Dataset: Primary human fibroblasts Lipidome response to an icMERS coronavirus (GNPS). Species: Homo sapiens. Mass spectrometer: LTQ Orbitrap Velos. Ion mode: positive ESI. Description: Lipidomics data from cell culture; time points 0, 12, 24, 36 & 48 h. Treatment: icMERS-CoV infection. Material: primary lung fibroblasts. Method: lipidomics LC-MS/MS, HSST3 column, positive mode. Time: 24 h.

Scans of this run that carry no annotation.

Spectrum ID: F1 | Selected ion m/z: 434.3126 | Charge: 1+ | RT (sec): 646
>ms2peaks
98.984 : 129
165.102 : 105
333.133 : 135
350.240 : 75
376.259 : 999
389.199 : 104
416.283 : 107
416.323 : 73
417.226 : 122
434.314 : 297

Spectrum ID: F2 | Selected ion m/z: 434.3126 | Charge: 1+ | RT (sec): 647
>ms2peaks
323.044 : 195
332.319 : 144
376.436 : 999
388.301 : 221
389.221 : 582
392.301 : 411
402.352 : 232
415.501 : 132
416.359 : 877
417.268 : 927

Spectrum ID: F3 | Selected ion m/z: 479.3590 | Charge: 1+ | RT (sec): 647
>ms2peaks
102.128 : 308
103.131 : 131
161.036 : 97
163.052 : 339
179.046 : 286
193.062 : 591
308.197 : 626
374.243 : 426
392.254 : 964
423.133 : 999

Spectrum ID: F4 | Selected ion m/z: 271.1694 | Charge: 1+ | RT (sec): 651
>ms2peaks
201.115 : 74
211.140 : 111
215.137 : 210
225.112 : 115
227.088 : 75
229.175 : 162
239.224 : 78
243.201 : 310
253.193 : 999
254.236 : 131

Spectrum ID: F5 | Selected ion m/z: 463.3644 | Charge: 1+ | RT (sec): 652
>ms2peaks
275.007 : 205
351.038 : 139
376.259 : 999
407.101 : 507

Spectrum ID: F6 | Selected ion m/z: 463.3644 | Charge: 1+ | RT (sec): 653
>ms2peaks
375.405 : 43
376.319 : 999
403.225 : 84
405.290 : 64
407.154 : 915
431.254 : 111
445.335 : 257
446.206 : 312

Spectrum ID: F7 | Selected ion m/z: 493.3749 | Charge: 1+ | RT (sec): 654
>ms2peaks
102.098 : 642
380.301 : 189
381.301 : 111
392.299 : 999
417.328 : 41
435.215 : 99
475.292 : 202
476.344 : 92

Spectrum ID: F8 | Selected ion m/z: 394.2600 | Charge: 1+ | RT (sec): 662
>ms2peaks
207.115 : 41
308.197 : 138
309.200 : 440
310.202 : 999
376.249 : 584
394.259 : 256

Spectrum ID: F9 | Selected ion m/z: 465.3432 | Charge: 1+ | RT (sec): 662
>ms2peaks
308.196 : 631
374.243 : 389
392.253 : 999

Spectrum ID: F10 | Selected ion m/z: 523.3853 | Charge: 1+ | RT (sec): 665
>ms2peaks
132.072 : 999
392.338 : 63
393.313 : 69
436.389 : 134
447.441 : 53
463.344 : 98
465.325 : 142
491.392 : 123
505.283 : 591
506.252 : 149

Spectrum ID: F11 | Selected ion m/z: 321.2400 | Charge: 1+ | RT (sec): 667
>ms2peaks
221.115 : 157
245.133 : 51
251.147 : 999
303.217 : 200

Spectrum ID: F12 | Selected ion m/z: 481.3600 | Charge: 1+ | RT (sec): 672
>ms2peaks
392.319 : 227
393.297 : 999
394.287 : 919
421.350 : 65
463.300 : 116

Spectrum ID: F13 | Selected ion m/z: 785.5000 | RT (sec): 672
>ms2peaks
101.059 : 96
120.966 : 54
133.086 : 231
177.112 : 57
184.073 : 62
199.168 : 625
207.997 : 999
227.200 : 223
578.519 : 257
600.505 : 79

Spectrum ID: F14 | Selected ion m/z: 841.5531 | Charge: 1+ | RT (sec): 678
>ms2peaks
450.272 : 81
655.716 : 145
656.654 : 999
760.433 : 87
781.579 : 103
806.586 : 151
809.388 : 127
810.191 : 89
823.430 : 178
824.667 : 443

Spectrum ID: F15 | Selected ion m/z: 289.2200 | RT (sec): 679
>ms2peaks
167.084 : 62
229.142 : 49
243.224 : 170
253.163 : 84
261.188 : 54
271.172 : 999

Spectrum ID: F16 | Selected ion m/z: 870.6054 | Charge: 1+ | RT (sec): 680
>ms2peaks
323.293 : 353
685.781 : 957
783.573 : 307
803.545 : 999
805.784 : 287
835.363 : 411
838.603 : 357
852.561 : 863
853.620 : 468
861.744 : 342

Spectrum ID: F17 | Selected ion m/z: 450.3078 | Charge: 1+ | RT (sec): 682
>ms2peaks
308.197 : 599
374.244 : 322
392.253 : 999
450.306 : 111

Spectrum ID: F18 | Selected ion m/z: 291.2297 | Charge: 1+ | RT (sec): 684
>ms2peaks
151.073 : 101
221.151 : 999
291.229 : 279

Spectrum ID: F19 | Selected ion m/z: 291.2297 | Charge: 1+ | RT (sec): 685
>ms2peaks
221.094 : 999
221.749 : 61
273.184 : 106

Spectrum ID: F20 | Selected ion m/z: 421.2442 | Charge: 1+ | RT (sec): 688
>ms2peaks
319.201 : 999
337.246 : 170
375.320 : 76
376.335 : 258
403.340 : 46

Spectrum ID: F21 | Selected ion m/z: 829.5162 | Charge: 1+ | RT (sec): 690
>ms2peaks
541.470 : 130
644.707 : 225
716.574 : 401
742.742 : 308
769.540 : 152
794.073 : 173
797.636 : 225
811.611 : 466
812.735 : 999
821.269 : 799

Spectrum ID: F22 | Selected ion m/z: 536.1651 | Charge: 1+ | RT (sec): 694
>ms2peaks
149.044 : 534
167.055 : 157
221.084 : 114
223.063 : 111
281.051 : 650
299.061 : 999
341.017 : 84
344.975 : 210
359.028 : 167
415.035 : 508

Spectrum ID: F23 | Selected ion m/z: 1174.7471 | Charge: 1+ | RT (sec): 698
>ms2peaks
686.660 : 288
834.529 : 290
957.481 : 397
991.685 : 360
1013.071 : 364
1015.056 : 442
1025.251 : 371
1086.938 : 422
1088.043 : 999
1143.563 : 553

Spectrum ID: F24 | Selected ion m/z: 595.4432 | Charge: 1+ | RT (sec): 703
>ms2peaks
144.061 : 999
204.153 : 833
392.399 : 42
535.414 : 678
537.409 : 96
563.558 : 72
577.435 : 212

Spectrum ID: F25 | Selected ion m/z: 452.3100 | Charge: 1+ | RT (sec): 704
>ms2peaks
392.326 : 237
393.307 : 999
394.290 : 309
434.385 : 140
435.295 : 102

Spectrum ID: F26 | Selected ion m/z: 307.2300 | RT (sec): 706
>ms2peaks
229.150 : 92
243.194 : 207
271.166 : 307
279.235 : 65
289.192 : 999

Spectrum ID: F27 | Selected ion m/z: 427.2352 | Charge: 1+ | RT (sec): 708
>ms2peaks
101.059 : 134
111.044 : 155
140.107 : 867
149.023 : 547
149.059 : 91
193.049 : 587
217.085 : 451
261.111 : 115
341.065 : 999
359.075 : 520

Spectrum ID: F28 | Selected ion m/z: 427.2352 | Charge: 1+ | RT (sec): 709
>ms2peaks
185.141 : 252
269.267 : 941
287.154 : 240
297.142 : 218
315.334 : 321
341.081 : 999
367.141 : 248
391.270 : 223
409.303 : 826
410.270 : 572

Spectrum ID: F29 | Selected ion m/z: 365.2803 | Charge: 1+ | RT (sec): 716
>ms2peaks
307.232 : 147
308.998 : 87
319.246 : 124
321.116 : 75
323.268 : 47
329.307 : 108
333.238 : 111
337.288 : 72
347.252 : 999
348.289 : 79

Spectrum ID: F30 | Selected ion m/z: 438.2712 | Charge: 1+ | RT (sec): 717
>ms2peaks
96.080 : 85
291.195 : 116
298.201 : 359
308.196 : 199
309.199 : 380
338.232 : 999
374.242 : 50
375.247 : 363
392.254 : 51
393.256 : 676
